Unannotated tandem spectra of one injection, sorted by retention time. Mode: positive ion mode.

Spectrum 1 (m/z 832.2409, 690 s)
<mz>239.097 299.061 341.018 355.072 356.070 357.068 359.034 415.038 429.085 705.501</mz>
<RelativeIntensity>35 54 21 100 28 23 17 23 16 19</RelativeIntensity>

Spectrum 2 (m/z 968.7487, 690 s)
<mz>181.007 223.096 262.184 311.297 312.290 390.153 408.165 610.363 856.247 968.750</mz>
<RelativeIntensity>10 10 16 14 14 17 12 11 10 100</RelativeIntensity>

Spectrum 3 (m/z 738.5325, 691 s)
<mz>195.003 325.271 453.229 549.485 550.489 551.501 594.375 599.502 719.514 720.514</mz>
<RelativeIntensity>16 7 7 100 29 8 6 9 25 8</RelativeIntensity>

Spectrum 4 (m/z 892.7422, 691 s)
<mz>190.129 283.263 284.266 311.293 312.294 362.179 551.223 889.543 890.550 892.734</mz>
<RelativeIntensity>9 100 19 57 6 6 6 7 9 14</RelativeIntensity>

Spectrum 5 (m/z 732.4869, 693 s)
<mz>195.003 433.308 434.317 537.492 591.358 719.517 727.479 728.485 729.490 730.493</mz>
<RelativeIntensity>24 5 3 8 3 5 3 100 84 30</RelativeIntensity>

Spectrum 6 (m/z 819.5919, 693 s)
<mz>504.416 579.359 662.541 705.496 706.508 707.509 817.401 817.578 817.631 819.591</mz>
<RelativeIntensity>16 39 17 71 43 22 16 63 30 100</RelativeIntensity>

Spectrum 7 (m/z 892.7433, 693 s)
<mz>283.261 309.275 311.294 312.301 338.192 544.356 615.578 765.461 831.612 890.666</mz>
<RelativeIntensity>87 18 100 30 20 17 16 23 19 22</RelativeIntensity>

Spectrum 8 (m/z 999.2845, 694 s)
<mz>297.078 299.064 300.067 355.072 356.068 357.067 359.031 360.025 371.103 429.084</mz>
<RelativeIntensity>24 35 22 100 61 24 23 24 46 24</RelativeIntensity>

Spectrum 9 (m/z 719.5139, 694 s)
<mz>195.001 327.077 453.220 454.223 549.488 579.362 580.365 593.371 705.501 706.502</mz>
<RelativeIntensity>6 5 24 4 4 54 12 4 100 25</RelativeIntensity>

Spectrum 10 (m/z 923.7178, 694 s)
<mz>217.105 218.109 299.060 311.291 355.066 356.067 429.094 920.651 922.010 923.714</mz>
<RelativeIntensity>14 2 2 4 4 3 3 7 100 16</RelativeIntensity>

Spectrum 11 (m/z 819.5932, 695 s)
<mz>313.096 549.490 579.361 705.496 706.512 707.473 707.526 765.459 817.589 819.594</mz>
<RelativeIntensity>16 14 16 40 56 14 13 16 19 100</RelativeIntensity>

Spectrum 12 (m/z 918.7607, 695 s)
<mz>217.105 309.278 310.283 311.115 311.295 312.299 337.310 355.067 914.683 915.676</mz>
<RelativeIntensity>31 100 21 20 97 29 19 27 22 34</RelativeIntensity>

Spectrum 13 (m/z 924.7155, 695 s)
<mz>217.104 299.066 355.071 356.079 359.031 866.679 920.653 922.012 923.014</mz>
<RelativeIntensity>10 2 3 2 2 2 3 100 29</RelativeIntensity>

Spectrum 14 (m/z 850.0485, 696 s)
<mz>231.101 311.292 549.492 705.497 706.510 719.376 727.479 746.398 808.008 809.018</mz>
<RelativeIntensity>13 12 13 34 18 14 21 12 100 17</RelativeIntensity>

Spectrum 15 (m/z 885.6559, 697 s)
<mz>287.122 331.186 389.207 547.376 547.495 575.407 579.356 608.245 883.667 885.654</mz>
<RelativeIntensity>9 9 11 12 10 10 10 17 10 100</RelativeIntensity>

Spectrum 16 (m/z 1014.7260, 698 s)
<mz>238.079 299.064 355.069 356.070 357.070 359.030 406.186 429.092 1012.701 1014.721</mz>
<RelativeIntensity>15 14 19 9 20 12 10 20 13 100</RelativeIntensity>

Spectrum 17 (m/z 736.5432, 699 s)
<mz>453.214 549.486 550.491 551.493 579.362 593.372 594.384 719.517 720.518 721.521</mz>
<RelativeIntensity>10 100 24 15 17 52 15 79 45 23</RelativeIntensity>

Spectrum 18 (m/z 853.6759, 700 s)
<mz>285.107 311.296 720.526 727.483 728.490 729.499 808.001 809.005 851.681 853.675</mz>
<RelativeIntensity>8 17 13 31 16 9 16 12 7 100</RelativeIntensity>

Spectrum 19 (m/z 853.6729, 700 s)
<mz>284.272 311.288 312.300 579.352 727.478 728.488 741.484 808.035 851.523 853.672</mz>
<RelativeIntensity>13 8 18 9 37 27 10 12 11 100</RelativeIntensity>

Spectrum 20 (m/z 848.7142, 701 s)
<mz>283.260 284.267 311.296 312.297 579.358 705.505 727.487 728.486 729.478 808.003</mz>
<RelativeIntensity>100 20 51 28 9 9 19 16 16 30</RelativeIntensity>

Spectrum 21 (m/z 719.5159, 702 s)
<mz>327.077 453.219 454.220 549.484 579.361 580.366 593.374 705.500 706.503 719.516</mz>
<RelativeIntensity>11 36 10 9 56 16 12 100 24 26</RelativeIntensity>

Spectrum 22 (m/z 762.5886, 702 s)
<mz>198.974 216.984 327.078 453.224 579.360 606.479 650.465 705.497 706.503 762.586</mz>
<RelativeIntensity>68 9 13 10 65 11 40 100 35 94</RelativeIntensity>

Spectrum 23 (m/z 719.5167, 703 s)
<mz>195.003 327.075 453.222 549.486 579.360 580.361 593.372 705.499 706.506 719.512</mz>
<RelativeIntensity>12 9 29 7 78 14 12 100 26 12</RelativeIntensity>

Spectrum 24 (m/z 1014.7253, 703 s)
<mz>221.089 339.104 343.177 388.182 406.178 846.618 955.703 1011.733 1012.702 1014.723</mz>
<RelativeIntensity>5 5 10 6 9 6 9 6 13 100</RelativeIntensity>

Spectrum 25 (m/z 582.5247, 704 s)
<mz>175.075 193.122 312.271 347.294 348.299 415.357 416.358 427.352 483.423 484.418</mz>
<RelativeIntensity>5 6 5 100 34 12 11 6 10 5</RelativeIntensity>

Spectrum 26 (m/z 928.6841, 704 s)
<mz>232.111 334.171 456.363 925.040 925.543 925.710 926.015 926.547 926.683 928.687</mz>
<RelativeIntensity>6 7 5 5 33 9 7 16 25 100</RelativeIntensity>

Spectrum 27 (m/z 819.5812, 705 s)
<mz>198.978 242.110 282.282 286.964 367.006 645.518 650.343 660.509 705.493 765.467</mz>
<RelativeIntensity>15 16 20 14 15 14 16 15 44 100</RelativeIntensity>

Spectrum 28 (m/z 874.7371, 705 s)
<mz>184.079 309.279 310.278 311.295 312.299 338.315 339.292 353.304 509.011 873.105</mz>
<RelativeIntensity>5 76 37 100 18 9 7 6 5 10</RelativeIntensity>

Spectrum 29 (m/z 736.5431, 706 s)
<mz>549.486 550.500 579.357 593.376 594.381 676.588 677.590 719.521 720.519 721.526</mz>
<RelativeIntensity>33 10 16 33 11 17 9 100 32 10</RelativeIntensity>

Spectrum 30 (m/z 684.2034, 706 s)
<mz>225.045 239.097 341.017 342.026 355.071 356.072 359.029 360.032 361.028 429.088</mz>
<RelativeIntensity>28 27 57 19 55 20 100 21 24 33</RelativeIntensity>

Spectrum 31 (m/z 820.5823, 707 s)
<mz>198.972 335.227 663.536 706.521 707.524 753.462 765.463 766.468 818.644 818.845</mz>
<RelativeIntensity>10 12 15 24 16 25 100 32 61 11</RelativeIntensity>

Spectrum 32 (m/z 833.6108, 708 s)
<mz>283.047 285.096 719.515 721.508 765.462 766.466 767.487 773.574 831.595 833.609</mz>
<RelativeIntensity>6 9 15 10 51 27 22 12 34 100</RelativeIntensity>

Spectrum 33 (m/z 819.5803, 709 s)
<mz>292.979 420.279 550.402 551.508 706.522 753.467 754.483 763.452 765.469 766.462</mz>
<RelativeIntensity>15 16 18 13 19 19 13 14 100 25</RelativeIntensity>

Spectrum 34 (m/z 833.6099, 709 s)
<mz>267.088 285.096 720.521 765.463 766.463 767.485 768.491 773.594 831.602 833.611</mz>
<RelativeIntensity>12 12 8 32 14 11 7 12 19 100</RelativeIntensity>

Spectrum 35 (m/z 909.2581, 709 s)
<mz>239.095 285.008 299.064 355.071 356.069 357.071 359.032 429.091 430.090 906.722</mz>
<RelativeIntensity>74 48 88 100 52 39 73 72 51 44</RelativeIntensity>

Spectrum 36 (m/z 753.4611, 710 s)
<mz>198.974 483.372 581.360 611.517 705.509 706.500 720.521 750.577 751.382 753.469</mz>
<RelativeIntensity>65 15 21 16 14 21 17 17 17 100</RelativeIntensity>

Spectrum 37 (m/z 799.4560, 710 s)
<mz>231.203 276.983 348.222 619.477 719.516 727.490 741.502 742.497 742.594 743.503</mz>
<RelativeIntensity>14 12 14 12 19 13 100 68 14 14</RelativeIntensity>

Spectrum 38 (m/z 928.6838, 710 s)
<mz>290.176 344.157 362.160 363.165 380.168 866.642 925.552 926.552 926.679 928.686</mz>
<RelativeIntensity>3 3 8 3 4 4 4 4 16 100</RelativeIntensity>

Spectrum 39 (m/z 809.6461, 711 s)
<mz>257.186 311.289 385.285 694.479 720.514 741.504 742.508 807.504 807.640 809.648</mz>
<RelativeIntensity>8 7 7 7 12 25 13 14 9 100</RelativeIntensity>

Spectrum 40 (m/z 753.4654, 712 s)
<mz>198.979 217.117 245.108 258.254 330.211 498.357 589.455 751.648 751.847 753.464</mz>
<RelativeIntensity>57 10 12 14 9 14 9 11 11 100</RelativeIntensity>

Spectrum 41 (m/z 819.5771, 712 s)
<mz>244.134 299.259 549.497 579.351 661.542 707.521 753.489 765.465 815.801 817.856</mz>
<RelativeIntensity>11 14 11 14 13 20 13 100 10 12</RelativeIntensity>

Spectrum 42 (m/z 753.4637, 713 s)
<mz>198.978 418.248 461.228 475.252 511.235 583.476 585.376 629.511 711.961 753.464</mz>
<RelativeIntensity>28 15 12 11 12 14 13 12 12 100</RelativeIntensity>

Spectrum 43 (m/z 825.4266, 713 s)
<mz>198.979 265.072 285.097 369.115 765.466 766.468 767.480 768.495 769.486 823.641</mz>
<RelativeIntensity>8 11 7 6 100 35 44 8 8 6</RelativeIntensity>

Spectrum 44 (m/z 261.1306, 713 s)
<mz>178.128 189.096 191.112 191.147 192.868 201.101 202.109 206.123 218.871 261.130</mz>
<RelativeIntensity>15 27 6 5 10 12 12 10 12 100</RelativeIntensity>

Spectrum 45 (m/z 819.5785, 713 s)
<mz>198.975 416.222 591.508 706.528 706.555 707.544 753.479 754.474 765.469 777.424</mz>
<RelativeIntensity>28 18 18 26 25 30 36 18 100 20</RelativeIntensity>

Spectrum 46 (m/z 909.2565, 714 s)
<mz>225.045 239.093 299.063 341.018 355.070 356.072 357.067 359.028 429.087 431.092</mz>
<RelativeIntensity>55 45 51 26 100 52 27 55 62 29</RelativeIntensity>

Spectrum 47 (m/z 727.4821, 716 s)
<mz>195.002 211.961 350.226 537.482 539.481 552.511 584.486 620.886 724.804 727.484</mz>
<RelativeIntensity>15 4 4 20 5 4 4 4 4 100</RelativeIntensity>

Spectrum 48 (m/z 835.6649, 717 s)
<mz>267.087 309.281 310.281 719.513 765.464 766.462 767.487 768.479 833.611 835.662</mz>
<RelativeIntensity>3 4 4 7 29 17 10 4 30 100</RelativeIntensity>

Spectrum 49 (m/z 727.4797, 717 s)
<mz>195.002 259.195 325.104 518.410 537.486 538.507 611.505 634.918 679.925 727.484</mz>
<RelativeIntensity>14 3 4 4 35 4 4 3 3 100</RelativeIntensity>

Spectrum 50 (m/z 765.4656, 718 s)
<mz>198.975 475.243 501.254 503.262 523.237 719.511 720.521 721.533 763.605 765.467</mz>
<RelativeIntensity>31 3 3 2 4 3 2 2 2 100</RelativeIntensity>

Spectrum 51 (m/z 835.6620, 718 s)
<mz>267.091 309.281 310.281 311.297 591.496 765.471 766.467 767.478 833.619 835.661</mz>
<RelativeIntensity>4 4 12 5 4 23 11 6 13 100</RelativeIntensity>

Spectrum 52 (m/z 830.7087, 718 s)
<mz>249.077 309.277 310.285 311.296 312.294 469.693 719.512 765.465 766.458 768.478</mz>
<RelativeIntensity>11 90 22 100 33 17 19 66 22 10</RelativeIntensity>

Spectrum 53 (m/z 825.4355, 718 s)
<mz>198.973 216.984 219.061 747.482 765.463 766.473 767.482 768.419 768.488 769.490</mz>
<RelativeIntensity>21 5 4 5 100 33 44 4 16 7</RelativeIntensity>

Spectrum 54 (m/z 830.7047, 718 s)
<mz>249.080 309.280 311.294 312.297 719.506 765.469 766.467 767.478 768.473 827.629</mz>
<RelativeIntensity>8 88 100 21 12 57 41 25 15 9</RelativeIntensity>

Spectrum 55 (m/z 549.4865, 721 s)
<mz>207.210 251.237 464.356 465.362 466.358 529.473 546.496 547.335 547.499 549.487</mz>
<RelativeIntensity>9 10 9 77 14 15 11 16 26 100</RelativeIntensity>

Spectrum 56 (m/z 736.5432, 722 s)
<mz>453.219 549.489 550.488 551.500 579.358 593.373 594.381 719.517 720.517 721.519</mz>
<RelativeIntensity>12 100 29 11 31 39 10 80 42 10</RelativeIntensity>

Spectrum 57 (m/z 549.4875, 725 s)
<mz>191.184 217.045 233.226 251.242 253.250 325.277 337.374 465.354 466.372 549.483</mz>
<RelativeIntensity>11 6 21 8 6 8 7 24 8 100</RelativeIntensity>

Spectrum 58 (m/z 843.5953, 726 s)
<mz>279.174 292.157 549.505 613.484 614.479 615.487 675.407 719.504 840.636 841.637</mz>
<RelativeIntensity>28 28 35 100 80 27 34 42 66 80</RelativeIntensity>

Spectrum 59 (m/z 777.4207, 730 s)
<mz>184.071 246.950 299.260 302.977 479.196 535.196 549.487 550.491 551.506 694.008</mz>
<RelativeIntensity>67 24 44 51 39 32 100 46 31 28</RelativeIntensity>

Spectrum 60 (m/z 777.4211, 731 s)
<mz>184.073 284.966 286.958 299.260 302.979 325.267 327.287 453.156 549.489 693.985</mz>
<RelativeIntensity>73 46 36 43 88 44 53 48 100 31</RelativeIntensity>

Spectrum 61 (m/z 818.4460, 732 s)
<mz>284.969 299.258 325.276 471.161 527.184 549.488 550.495 551.496 552.492 553.210</mz>
<RelativeIntensity>28 27 18 14 17 100 22 23 12 15</RelativeIntensity>

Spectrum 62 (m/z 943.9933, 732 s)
<mz>498.671 552.502 582.731 680.658 682.652 698.919 734.002 774.810 816.921 943.997</mz>
<RelativeIntensity>9 8 14 13 9 8 8 8 8 100</RelativeIntensity>

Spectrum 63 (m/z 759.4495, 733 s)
<mz>299.259 325.274 435.193 453.194 479.208 517.227 703.423 704.418 705.435 759.445</mz>
<RelativeIntensity>56 29 20 14 24 15 29 12 15 100</RelativeIntensity>

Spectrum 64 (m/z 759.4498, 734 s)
<mz>299.259 325.271 435.184 462.199 491.203 535.235 703.422 704.430 705.430 759.453</mz>
<RelativeIntensity>35 34 29 15 12 24 47 15 20 100</RelativeIntensity>

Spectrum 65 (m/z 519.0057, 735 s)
<mz>214.921 332.870 395.478 395.987 403.373 424.485 432.495 436.309 442.491 451.485</mz>
<RelativeIntensity>50 38 100 35 34 49 36 34 40 44</RelativeIntensity>

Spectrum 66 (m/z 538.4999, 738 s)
<mz>327.155 377.333 386.471 424.479 434.769 441.195 465.109 469.078 480.475 511.756</mz>
<RelativeIntensity>25 25 27 100 22 25 24 29 30 30</RelativeIntensity>

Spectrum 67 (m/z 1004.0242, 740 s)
<mz>214.914 308.941 785.482 787.044 795.510 803.885 922.021 943.990 944.996 1001.936</mz>
<RelativeIntensity>7 7 10 12 8 7 8 100 21 8</RelativeIntensity>

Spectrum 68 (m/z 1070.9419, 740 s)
<mz>737.996 922.014 1005.968 1011.915 1013.903 1029.912 1031.913 1047.938 1049.888 1066.966</mz>
<RelativeIntensity>17 40 35 80 36 100 56 71 22 20</RelativeIntensity>

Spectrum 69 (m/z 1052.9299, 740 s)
<mz>266.910 789.979 838.510 922.008 1011.901 1013.903 1029.911 1031.900 1047.931 1049.944</mz>
<RelativeIntensity>22 21 25 53 67 21 100 44 96 24</RelativeIntensity>

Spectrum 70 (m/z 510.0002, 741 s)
<mz>320.974 335.830 368.319 395.486 395.983 414.471 424.477 433.943 442.490 451.495</mz>
<RelativeIntensity>25 28 25 65 32 25 100 64 53 42</RelativeIntensity>

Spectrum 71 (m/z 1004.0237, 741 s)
<mz>487.189 642.484 776.043 866.259 867.540 907.806 921.994 923.018 943.990 944.997</mz>
<RelativeIntensity>12 12 15 12 12 13 27 16 100 51</RelativeIntensity>

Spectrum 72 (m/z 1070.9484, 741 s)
<mz>494.796 922.008 1011.910 1029.912 1031.920 1032.914 1047.937 1049.914 1066.996 1068.973</mz>
<RelativeIntensity>17 17 100 81 30 18 51 26 18 22</RelativeIntensity>

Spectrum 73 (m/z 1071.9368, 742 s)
<mz>553.609 790.911 916.572 922.002 1011.914 1012.917 1013.914 1029.922 1031.898 1047.933</mz>
<RelativeIntensity>22 20 20 43 100 20 23 65 22 41</RelativeIntensity>

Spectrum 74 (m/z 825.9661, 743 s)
<mz>341.298 542.652 591.213 605.778 610.687 652.626 656.774 822.013 823.047 825.964</mz>
<RelativeIntensity>8 6 8 6 6 7 7 7 9 100</RelativeIntensity>

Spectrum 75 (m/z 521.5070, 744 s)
<mz>334.311 363.303 386.979 395.487 424.477 433.932 442.490 451.486 480.485 489.484</mz>
<RelativeIntensity>31 32 35 88 100 29 76 45 29 25</RelativeIntensity>

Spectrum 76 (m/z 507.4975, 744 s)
<mz>216.949 216.982 275.958 370.816 395.488 424.476 433.471 433.508 442.484 453.951</mz>
<RelativeIntensity>67 52 55 66 94 100 55 69 75 50</RelativeIntensity>

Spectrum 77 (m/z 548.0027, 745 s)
<mz>330.959 361.207 365.993 384.463 417.955 442.478 471.994 497.482 530.029 540.505</mz>
<RelativeIntensity>100 94 77 94 80 78 89 86 79 94</RelativeIntensity>

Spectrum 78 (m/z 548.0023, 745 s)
<mz>361.817 379.695 385.473 385.998 397.967 421.237 441.483 453.953 487.810 545.944</mz>
<RelativeIntensity>58 50 92 69 64 55 75 73 57 100</RelativeIntensity>

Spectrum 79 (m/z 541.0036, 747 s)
<mz>318.865 339.972 386.470 395.479 424.478 442.484 451.485 472.470 480.471 528.512</mz>
<RelativeIntensity>37 55 61 57 89 59 75 33 100 35</RelativeIntensity>

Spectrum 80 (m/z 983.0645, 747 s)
<mz>425.454 449.856 561.072 561.870 845.165 899.929 922.005 923.018 943.996 969.002</mz>
<RelativeIntensity>11 12 13 14 12 13 100 24 12 11</RelativeIntensity>

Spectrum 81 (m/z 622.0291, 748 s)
<mz>238.907 313.196 315.932 351.966 395.479 424.294 432.750 493.711 540.006 622.030</mz>
<RelativeIntensity>9 10 8 8 9 8 12 12 21 100</RelativeIntensity>

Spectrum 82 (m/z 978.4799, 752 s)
<mz>373.933 394.829 403.421 651.665 766.929 848.760 922.011 948.986 949.978 950.954</mz>
<RelativeIntensity>15 13 12 14 20 13 100 29 21 13</RelativeIntensity>

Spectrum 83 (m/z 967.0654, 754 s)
<mz>565.825 573.823 677.988 728.911 770.480 790.976 922.005 923.024 940.983 950.498</mz>
<RelativeIntensity>11 12 13 16 11 13 100 27 12 18</RelativeIntensity>

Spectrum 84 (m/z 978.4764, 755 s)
<mz>429.096 672.595 703.121 790.760 808.604 864.523 864.641 889.901 922.010 923.046</mz>
<RelativeIntensity>14 24 12 14 15 10 14 13 100 11</RelativeIntensity>

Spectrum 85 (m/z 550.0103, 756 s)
<mz>288.871 375.994 386.476 412.852 416.980 457.033 480.486 526.904 545.956 545.991</mz>
<RelativeIntensity>67 100 67 58 55 53 59 61 75 90</RelativeIntensity>

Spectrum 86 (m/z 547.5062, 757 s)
<mz>186.047 255.947 310.019 379.804 385.048 390.022 420.921 441.495 451.485 525.929</mz>
<RelativeIntensity>95 91 85 61 70 100 81 63 93 94</RelativeIntensity>

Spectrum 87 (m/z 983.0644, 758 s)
<mz>448.929 449.468 490.951 507.997 524.027 922.006 922.101 923.016 943.988 944.990</mz>
<RelativeIntensity>16 11 16 12 16 100 9 35 23 20</RelativeIntensity>

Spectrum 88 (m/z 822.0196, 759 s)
<mz>410.924 496.733 500.947 536.805 543.788 579.998 591.872 641.672 699.744 822.014</mz>
<RelativeIntensity>13 15 18 13 14 18 17 14 17 100</RelativeIntensity>

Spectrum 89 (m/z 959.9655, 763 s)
<mz>368.960 377.462 434.358 630.848 701.747 779.281 812.107 901.991 922.005 957.986</mz>
<RelativeIntensity>17 13 18 12 10 12 13 14 18 100</RelativeIntensity>

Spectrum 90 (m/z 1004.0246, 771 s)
<mz>390.891 597.750 716.821 789.946 793.830 805.588 849.605 922.018 943.994 944.987</mz>
<RelativeIntensity>14 14 11 13 12 13 15 13 100 33</RelativeIntensity>

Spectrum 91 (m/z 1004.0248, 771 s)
<mz>564.820 694.804 724.819 734.780 739.818 922.003 943.987 944.920 944.997 945.984</mz>
<RelativeIntensity>7 6 8 7 7 9 100 6 25 5</RelativeIntensity>

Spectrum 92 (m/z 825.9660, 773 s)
<mz>373.723 383.814 473.681 546.725 581.941 693.948 822.009 823.030 823.077 825.967</mz>
<RelativeIntensity>5 9 7 5 6 10 9 7 5 100</RelativeIntensity>

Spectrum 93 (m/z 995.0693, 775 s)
<mz>538.521 669.269 692.934 707.996 745.640 790.767 873.796 922.017 922.979 923.024</mz>
<RelativeIntensity>13 16 13 11 15 11 10 100 11 11</RelativeIntensity>

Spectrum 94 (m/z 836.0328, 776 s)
<mz>289.906 326.957 570.834 607.812 675.980 808.000 809.009 810.012 810.052 836.032</mz>
<RelativeIntensity>17 14 14 11 22 44 17 14 17 100</RelativeIntensity>

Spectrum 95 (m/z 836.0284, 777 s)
<mz>240.094 355.772 447.984 478.002 571.970 663.259 688.660 807.997 809.013 836.033</mz>
<RelativeIntensity>13 17 13 14 12 23 19 100 23 51</RelativeIntensity>

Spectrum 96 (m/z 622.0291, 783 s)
<mz>223.965 397.915 444.860 475.987 486.803 493.987 496.959 541.013 558.022 622.024</mz>
<RelativeIntensity>9 9 15 11 9 9 11 10 10 100</RelativeIntensity>

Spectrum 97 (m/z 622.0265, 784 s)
<mz>273.819 331.952 406.907 433.076 473.846 477.992 521.213 540.014 558.042 622.027</mz>
<RelativeIntensity>11 11 12 14 10 14 10 17 12 100</RelativeIntensity>

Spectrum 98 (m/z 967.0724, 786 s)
<mz>337.996 480.940 516.507 581.908 682.805 706.997 710.542 789.979 922.010 923.030</mz>
<RelativeIntensity>20 15 15 15 25 14 21 21 100 41</RelativeIntensity>

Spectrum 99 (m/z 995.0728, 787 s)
<mz>410.438 431.781 451.490 567.091 812.708 813.800 922.011 922.128 922.990 923.033</mz>
<RelativeIntensity>16 12 15 14 11 14 100 13 15 18</RelativeIntensity>

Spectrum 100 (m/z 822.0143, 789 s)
<mz>269.220 476.825 514.938 528.857 533.038 539.993 566.219 622.886 638.058 730.752</mz>
<RelativeIntensity>100 55 63 63 81 67 62 58 67 62</RelativeIntensity>

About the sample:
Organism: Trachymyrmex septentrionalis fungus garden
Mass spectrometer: maXis
Material: fungus garden
Extract: dichloromethane/methanol
Method: C18 reversed phase, ESI, maXis Q-TOF
Project: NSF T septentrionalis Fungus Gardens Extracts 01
